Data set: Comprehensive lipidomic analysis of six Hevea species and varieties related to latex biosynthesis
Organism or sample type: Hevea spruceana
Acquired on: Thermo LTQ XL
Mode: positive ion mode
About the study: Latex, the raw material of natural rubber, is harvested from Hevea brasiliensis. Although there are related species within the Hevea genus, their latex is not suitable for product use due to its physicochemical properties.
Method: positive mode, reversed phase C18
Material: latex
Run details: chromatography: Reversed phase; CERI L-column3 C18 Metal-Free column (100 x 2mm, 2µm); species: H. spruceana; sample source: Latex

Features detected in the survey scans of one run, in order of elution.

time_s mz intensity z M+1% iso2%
1700 1227.1 4.4e4 1 110 -
1700 963.8 2.8e4 - - -
1700 974.8 2.3e4 - - -
1700 990.9 1.5e4 - - -
1700 1046.9 1.2e4 1 98 -
1700 1255.1 1.2e4 - - -
1700 975.3 1.2e4 - - -
1704 1003.3 3.5e4 - - -
1704 1258.6 1.5e4 - - -
1704 1165.0 1.4e4 - - -
1708 1035.9 1.4e5 - - -
1708 1229.1 8.8e4 - - -
1708 1063.0 8.8e4 1 80 -
1708 1257.1 2.3e4 - - -
1708 1079.3 1.7e4 - - -
1708 1037.9 1.4e4 - - -
1712 950.8 6.1e5 1 73 25
1712 978.9 2.5e5 - - -
1712 980.9 6.4e4 - - -
1712 700.6 5.5e4 - - -
1712 1232.0 3.0e4 - - -
1712 880.8 2.4e4 - - -
1712 934.9 2.2e4 - - -
1712 964.8 2.0e4 1 67 -
1712 762.3 1.4e4 1 46 -
1716 907.9 3.9e4 - - -
1716 792.2 2.1e4 1 31 -
1716 1075.0 2.1e4 - - -
1716 933.9 1.9e4 - - -
1716 497.2 1.1e4 - - -
1716 1103.0 1.0e4 - - -
1720 1004.3 2.6e4 - - -
1720 991.9 1.4e4 - - -
1720 745.3 1.1e4 - - -
1724 1295.1 7.5e4 1 89 -
1724 371.1 1.3e4 - - -
1724 1260.9 1.2e4 - - -
1728 1297.2 1.1e5 1 94 20
1728 1325.2 3.3e4 1 74 -
1728 1233.0 2.2e4 1 88 -
1728 595.2 1.4e4 - - -
1732 978.9 4.0e5 1 75 28
1732 992.9 1.4e4 - - -
1732 1004.9 1.4e4 1 76 -
1732 909.9 1.1e4 - - -
1736 1335.4 1.7e4 - - -
1736 1300.1 1.5e4 - - -
1740 1018.9 2.6e4 1 77 -
1740 1309.9 1.3e4 1 95 -
1740 1408.9 1.3e4 1 96 -
1744 1363.2 6.0e4 1 101 -
1744 1004.3 2.5e4 - - -
1744 1446.4 2.0e4 - - -
1744 1445.9 1.4e4 1 119 -
1744 1509.4 1.3e4 - - -
1744 1391.2 1.2e4 - - -
1744 1507.9 1.2e4 1 148 -
1744 1544.9 1.1e4 - - -
1744 1448.4 1.0e4 - - -
1748 1006.9 6.4e5 1 71 26
1748 1032.9 2.2e5 1 72 -
1748 1365.2 8.4e4 1 86 -
1748 1060.9 7.0e4 1 82 -
1748 1393.2 2.6e4 1 81 -
1748 989.9 2.3e4 1 85 -
1748 1484.4 2.0e4 - - -
1748 1545.4 1.8e4 - - -
1748 1483.9 1.6e4 - - -
1748 936.9 1.3e4 1 92 -
1748 497.2 1.3e4 - - -
1748 1101.0 1.1e4 - - -
1752 1520.4 2.5e4 1 76 -
1752 1519.9 2.0e4 1 87 -
1752 1010.5 2.0e4 - - -
1752 1020.9 1.9e4 1 76 -
1752 1093.0 1.6e4 - - -
1752 1015.9 1.6e4 - - -
1756 1556.9 2.1e4 1 106 -
1756 1558.4 2.1e4 - - -
1756 1046.9 1.8e4 1 97 -
1756 1496.9 1.6e4 - - -
1756 950.9 1.0e4 - - -
1760 883.3 3.0e4 1 69 -
1760 1594.5 2.2e4 - - -
1760 1531.9 1.9e4 1 116 -
1760 1496.4 1.8e4 - - -
1760 1531.4 1.7e4 - - -
1764 1431.3 4.0e4 1 102 -
1764 1569.9 3.2e4 1 58 -
1764 1011.5 1.3e4 - - -
1768 1034.9 2.4e5 1 74 30
1768 1063.0 7.5e4 1 89 -
1768 1003.3 3.4e4 - - -
1768 1569.4 1.9e4 1 122 -
1776 1075.0 2.3e4 1 97 -
1784 683.6 7.2e4 - - -
1784 1499.3 2.5e4 1 98 -
1788 927.2 1.5e4 - - -
1792 697.2 1.4e4 - - -
1801 1567.4 1.8e4 1 121 -
1801 1249.2 1.0e4 1 89 -
1809 791.2 3.3e4 - - -
1813 928.2 1.0e4 1 35 -
1825 1080.3 1.1e4 - - -
1841 1010.5 1.4e4 - - -
1853 468.8 1.8e4 - - -
1862 663.5 2.7e4 1 39 -
1882 468.8 1.5e5 1 11 -
1882 408.8 6.2e4 - - -
1882 513.8 6.1e4 - - -
1882 404.8 4.1e4 - - -
1882 573.9 3.8e4 1 20 -
1882 481.9 3.5e4 - - -
1882 466.8 2.5e4 - - -
1882 379.0 2.4e4 - - -
1882 359.8 2.4e4 - - -
1882 449.8 2.3e4 - - -
1882 527.9 2.0e4 - - -
1882 363.8 1.8e4 - - -
1882 423.8 1.8e4 - - -
1882 467.8 1.7e4 - - -
1882 330.8 1.3e4 - - -
1882 378.8 1.2e4 - - -
1882 630.8 1.2e4 - - -
1882 511.8 1.2e4 - - -
1882 393.1 1.1e4 - - -
1882 406.8 1.1e4 - - -
1903 468.8 2.6e4 - - -
1903 408.8 1.2e4 - - -
1935 468.8 1.0e4 - - -
